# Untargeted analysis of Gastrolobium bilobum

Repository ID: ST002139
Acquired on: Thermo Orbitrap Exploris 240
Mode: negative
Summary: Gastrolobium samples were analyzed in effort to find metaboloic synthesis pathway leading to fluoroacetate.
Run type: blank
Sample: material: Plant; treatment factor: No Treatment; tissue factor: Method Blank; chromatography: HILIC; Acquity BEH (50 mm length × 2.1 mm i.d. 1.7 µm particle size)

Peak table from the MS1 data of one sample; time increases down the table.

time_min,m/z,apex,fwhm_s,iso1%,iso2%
1.64,286.951,4.8e4,2,-,-
1.64,307.856,3.5e4,1,-,-
1.64,229.000,8.2e4,5,-,-
1.64,157.931,7.4e4,5,-,-
1.64,61.989,6.6e4,4,-,-
1.64,346.978,5.7e4,2,-,-
1.64,183.848,5.1e4,1,-,-
1.64,188.942,1.6e5,6,-,-
1.64,91.010,9.2e4,2,-,-
1.64,143.952,7.2e4,7,-,-
1.64,311.169,6.4e4,1,-,-
1.64,187.856,5.6e4,1,-,-
1.64,142.944,5.5e4,2,-,-
1.64,192.911,4.8e4,4,-,-
1.64,172.958,8.7e4,2,-,-
1.64,122.976,5.1e4,2,-,-
1.65,68.996,1.5e5,1,-,-
1.65,223.909,1.1e5,10,-,-
1.65,175.942,6.4e4,2,-,-
1.65,403.878,5.9e4,3,-,-
1.65,163.003,5.8e4,1,-,-
1.65,57.976,4.1e4,2,-,-
1.65,227.054,9.3e4,2,-,-
1.65,410.864,4.4e4,1,-,-
1.65,138.907,4.4e4,1,-,-
1.65,238.870,6.8e4,4,-,-
1.65,117.019,5.1e4,3,-,-
1.65,248.922,1.3e5,6,-,-
1.66,189.853,4.3e4,3,-,-
1.66,93.021,1.7e5,1,-,-
1.66,240.855,6.5e4,4,-,-
1.66,196.853,4.5e4,2,-,-
1.66,191.932,4.0e4,1,-,-
1.66,177.903,1.7e5,8,-,-
1.66,182.871,1.4e5,1,-,-
1.66,232.854,1.8e5,1,-,-
1.66,297.823,1.4e5,1,-,-
1.66,221.903,1.4e5,1,-,-
1.66,215.869,1.4e5,1,-,-
1.66,153.869,1.3e5,1,-,-
1.66,234.851,1.3e5,1,-,-
1.66,321.904,1.2e5,2,-,-
1.66,335.796,1.0e5,1,-,-
1.66,269.845,9.1e4,1,-,-
1.66,155.866,8.8e4,1,-,-
1.66,125.873,6.2e4,1,-,-
1.66,220.962,5.6e4,1,-,-
1.67,201.802,2.1e5,1,-,-
1.67,359.877,1.9e5,1,-,-
1.67,260.816,1.6e5,1,-,-
1.67,319.827,1.5e5,1,-,-
1.67,68.996,1.3e5,1,-,-
1.67,265.886,1.2e5,1,-,-
1.67,209.834,1.0e5,1,-,-
1.67,333.800,9.9e4,1,-,-
1.67,196.877,9.7e4,2,-,-
1.67,184.868,8.7e4,1,-,-
1.67,94.925,8.6e4,1,-,-
1.67,266.851,8.1e4,1,-,-
1.67,174.865,7.9e4,4,-,-
1.67,323.901,7.2e4,1,-,-
1.67,217.866,6.6e4,1,-,-
1.67,178.904,5.4e4,5,-,-
1.67,119.908,5.2e4,1,-,-
1.67,92.928,1.1e5,1,-,-
1.67,136.892,1.1e5,1,-,-
1.67,192.900,1.0e5,1,-,-
1.67,223.839,9.8e4,1,-,-
1.67,238.858,9.4e4,2,-,-
1.67,145.924,9.3e4,4,-,-
1.67,163.897,9.1e4,2,-,-
1.67,142.929,7.2e4,2,-,-
1.67,220.845,6.9e4,1,-,-
1.67,240.871,6.5e4,5,-,-
1.67,68.002,1.5e5,1,-,-
1.67,229.874,9.4e4,3,-,-
1.67,176.826,7.5e4,7,-,-
1.67,196.902,6.7e4,2,-,-
1.67,115.921,5.3e4,5,-,-
1.67,202.929,5.1e4,2,-,-
1.68,174.829,1.8e5,8,-,-
1.68,248.887,1.3e5,3,-,-
1.68,194.989,7.2e4,5,-,-
1.68,162.978,5.2e4,3,-,-
1.68,117.019,5.1e4,1,-,-
1.68,203.937,5.1e4,1,-,-
1.68,236.759,6.0e4,3,-,-
1.68,162.987,4.9e4,1,-,-
1.68,157.931,4.5e4,1,-,-
1.68,146.923,6.9e4,9,-,-
1.68,186.934,5.3e4,1,-,-
1.68,122.976,4.3e4,1,-,-
1.68,79.018,3.9e4,2,-,-
1.69,174.956,7.2e4,2,-,-
1.69,408.823,5.4e4,3,-,-
1.69,386.858,4.2e4,2,-,-
1.69,68.996,1.8e5,1,-,-
1.69,117.929,6.9e4,7,-,-
1.69,132.865,4.9e4,2,-,-
1.69,101.934,9.5e4,6,-,-
1.69,254.906,5.5e4,1,-,-
1.69,223.798,3.7e4,1,-,-
1.69,342.877,1.1e5,2,-,-
1.69,264.934,1.0e5,2,-,-
1.69,98.939,4.5e4,2,-,-
1.70,274.891,7.7e4,4,-,-
1.70,128.960,2.2e5,2,-,-
1.70,129.976,1.4e5,3,-,-
1.70,410.865,1.0e5,2,-,-
1.70,332.849,4.9e4,2,-,-
1.70,207.051,4.9e4,2,-,-
1.70,159.869,3.7e4,3,-,-
1.70,174.887,3.6e4,1,-,-
1.70,88.004,5.5e4,2,-,-
1.70,444.972,4.0e4,1,-,-
1.70,262.976,5.2e4,6,-,-
1.71,400.836,5.6e4,2,-,-
1.71,136.892,4.1e4,2,-,-
1.71,94.925,3.9e4,1,-,-
1.71,384.935,3.8e4,1,-,-
1.71,403.878,5.9e4,4,-,-
1.71,240.929,3.4e4,2,-,-
1.72,273.883,4.2e4,2,-,-
1.72,462.805,4.1e4,1,-,-
1.72,185.866,3.5e4,2,-,-
1.72,125.900,3.2e4,1,-,-
1.72,296.981,1.9e5,21,-,-
1.72,166.833,1.4e5,2,-,-
1.72,255.822,1.2e5,2,-,-
1.72,257.819,1.1e5,2,-,-
1.72,161.843,7.5e4,3,-,-
1.72,255.927,4.8e4,1,-,-
1.72,251.020,4.7e4,4,-,-
1.72,186.934,4.7e4,2,-,-
1.72,142.929,4.7e4,1,-,-
1.72,195.906,1.6e5,7,-,-
1.72,212.927,8.2e4,4,-,-
1.72,248.922,7.9e4,2,-,-
1.72,143.952,5.9e4,2,-,-
1.72,157.931,5.8e4,2,-,-
1.72,260.966,4.3e4,3,-,-
1.72,187.098,3.7e4,1,-,-
1.72,160.838,3.3e4,1,-,-
1.72,344.979,1.4e5,14,-,-
1.72,441.199,1.3e5,1,-,-
1.72,272.883,1.2e5,7,-,-
1.72,478.129,1.2e5,1,-,-
1.72,210.969,9.5e4,2,-,-
1.72,185.947,8.8e4,1,-,-
1.72,249.942,7.5e4,2,-,-
1.72,192.911,6.7e4,4,-,-
1.72,96.970,6.0e4,7,-,-
1.72,230.941,5.8e4,1,-,-
1.72,259.816,5.8e4,2,-,-
1.72,162.978,5.8e4,12,-,-
1.72,202.929,5.5e4,2,-,-
1.72,203.937,4.8e4,2,-,-
1.73,273.891,2.1e5,12,-,-
1.73,436.162,9.0e4,1,-,-
1.73,98.939,5.9e4,2,-,-
1.73,211.931,5.7e4,4,-,-
1.73,162.987,5.5e4,2,-,-
1.73,242.873,5.1e4,2,-,-
1.73,114.934,4.7e4,1,-,-
1.73,154.947,3.0e4,1,-,-
1.73,209.934,1.2e5,4,-,-
1.73,237.950,8.4e4,2,-,-
1.73,514.178,7.6e4,1,-,-
1.73,238.870,6.8e4,2,-,-
1.73,173.004,6.4e4,5,-,-
1.73,114.990,5.7e4,1,-,-
1.73,63.993,4.9e4,2,-,-
1.73,160.839,3.5e4,1,-,-
1.73,299.919,2.1e5,13,-,-
1.73,252.978,6.8e4,7,-,-
1.73,294.982,4.2e4,3,-,-
1.73,175.942,3.7e4,2,-,-
1.73,242.944,3.4e4,2,-,-
1.73,119.947,1.3e5,7,-,-
1.73,121.944,4.9e4,6,-,-
1.73,255.880,4.2e4,2,-,-
1.74,207.919,4.9e4,5,-,-
1.74,286.912,1.5e5,4,-,-
1.74,249.095,9.8e4,1,-,-
1.74,92.928,8.3e4,2,-,-
1.74,138.907,3.0e4,1,-,-
1.74,82.972,1.3e5,11,-,-
1.74,313.931,7.4e4,4,-,-
1.74,239.067,6.3e4,1,-,-
1.74,184.984,4.8e4,10,-,-
1.74,228.903,3.8e4,2,-,-
1.74,286.951,2.1e5,11,-,-
1.74,238.932,1.4e5,10,-,-
1.74,288.947,8.4e4,1,-,-
1.74,318.872,6.3e4,5,-,-
1.74,346.978,6.1e4,9,-,-
1.74,144.992,5.9e4,9,-,-
1.75,316.875,1.7e5,9,-,-
1.75,191.056,3.6e4,3,-,-
1.75,336.891,3.3e4,2,-,-
